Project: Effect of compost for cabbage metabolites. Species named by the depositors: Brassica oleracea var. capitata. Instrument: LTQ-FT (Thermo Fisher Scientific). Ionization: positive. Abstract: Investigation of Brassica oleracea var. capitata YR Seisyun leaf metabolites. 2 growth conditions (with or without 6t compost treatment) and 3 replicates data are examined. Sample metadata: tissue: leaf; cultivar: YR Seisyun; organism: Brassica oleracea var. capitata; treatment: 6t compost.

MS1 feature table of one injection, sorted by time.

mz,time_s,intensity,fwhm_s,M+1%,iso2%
392.144,967,1.4e4,15,-,-
342.102,967,1.1e4,13,-,-
324.092,969,2.0e4,7,-,-
456.113,969,1.7e4,15,-,-
532.159,971,2.8e4,8,-,-
541.280,971,1.7e4,56,-,-
198.185,971,1.1e4,30,-,-
1121.730,971,8.5e3,77,-,-
266.232,973,3.7e4,59,-,-
188.019,973,1.4e4,41,-,-
610.273,975,1.9e4,107,-,-
224.185,975,1.6e4,15,-,-
195.087,975,9.0e3,32,-,-
380.039,975,8.8e3,23,-,-
223.467,975,8.3e3,45,-,-
811.918,977,2.8e4,175,-,-
198.185,977,1.2e4,13,-,-
274.006,977,1.1e4,17,-,-
376.042,982,3.3e4,233,-,-
551.853,982,1.6e4,38,-,-
308.000,982,7.3e3,8,-,-
810.373,984,4.0e4,409,-,-
1118.646,984,1.5e4,119,-,-
294.264,984,1.2e4,31,-,-
117.590,984,9.1e3,47,-,-
249.206,986,1.6e4,18,-,-
304.646,986,8.3e3,53,-,-
1101.764,986,8.1e3,18,-,-
469.347,986,7.3e3,59,-,-
607.264,988,7.7e3,27,-,-
378.039,990,3.7e4,115,-,-
551.351,990,2.6e4,52,-,-
612.288,990,6.9e3,32,-,-
252.217,993,7.9e3,49,-,-
382.029,995,1.6e4,21,-,-
963.376,996,4.3e4,9,51,-
376.042,996,3.1e4,48,-,-
987.461,996,2.7e4,9,116,-
381.035,996,2.3e4,50,-,-
177.551,996,2.1e4,9,-,-
177.549,996,1.9e4,9,-,-
372.125,996,1.9e4,7,-,-
733.154,996,1.5e4,7,-,-
425.065,996,1.1e4,9,-,-
372.120,996,1.1e4,10,-,-
189.018,996,9.5e3,102,-,-
328.088,998,2.0e4,9,-,-
391.284,998,1.1e4,91,-,-
380.041,998,9.3e3,21,-,-
223.469,998,7.1e3,11,-,-
611.216,998,6.8e3,15,-,-
236.184,1000,4.2e4,14,-,-
324.207,1000,8.2e3,47,-,-
249.206,1002,1.6e4,11,-,-
224.185,1002,1.4e4,12,-,-
198.185,1002,1.1e4,31,-,-
812.417,1002,8.3e3,27,-,-
188.019,1004,1.4e4,27,-,-
610.211,1004,1.3e4,66,-,-
610.305,1004,7.9e3,40,-,-
189.018,1004,7.6e3,38,-,-
810.874,1007,3.6e4,297,-,-
1120.727,1007,3.4e4,145,-,-
818.913,1007,1.8e4,28,-,-
188.016,1007,1.5e4,26,-,-
1119.649,1007,7.3e3,17,-,-
1146.752,1009,2.5e4,19,74,-
540.604,1009,7.5e3,20,124,-
304.636,1009,7.0e3,27,-,-
378.039,1011,3.1e4,25,19,-
381.035,1011,2.1e4,13,-,-
405.447,1011,8.6e3,77,-,-
195.087,1011,8.4e3,40,-,-
834.909,1011,7.8e3,20,-,-
117.590,1011,7.7e3,27,-,-
541.280,1013,1.6e4,24,-,-
1118.644,1013,1.1e4,30,-,-
810.899,1015,3.7e4,148,20,-
818.412,1015,2.0e4,73,-,-
300.201,1020,4.6e4,9,-,-
382.029,1020,1.7e4,31,-,-
267.236,1020,7.1e3,31,-,-
246.119,1026,2.9e4,12,-,-
857.201,1028,2.8e4,7,-,-
304.646,1028,8.6e3,25,-,-
142.097,1028,7.0e3,18,-,-
249.206,1029,2.8e4,14,-,-
233.046,1029,1.7e4,12,-,-
654.149,1029,1.6e4,10,-,-
467.084,1029,1.3e4,21,-,-
466.107,1031,4.0e4,14,31,-
1282.261,1031,3.7e4,8,-,-
449.055,1031,2.6e4,12,-,-
834.182,1031,2.4e4,10,-,-
737.215,1031,2.3e4,8,-,-
184.555,1031,1.4e4,12,-,-
233.051,1031,1.1e4,12,-,-
914.183,1031,1.1e4,8,-,-
207.159,1031,1.1e4,16,-,-
466.068,1031,1.0e4,12,-,-
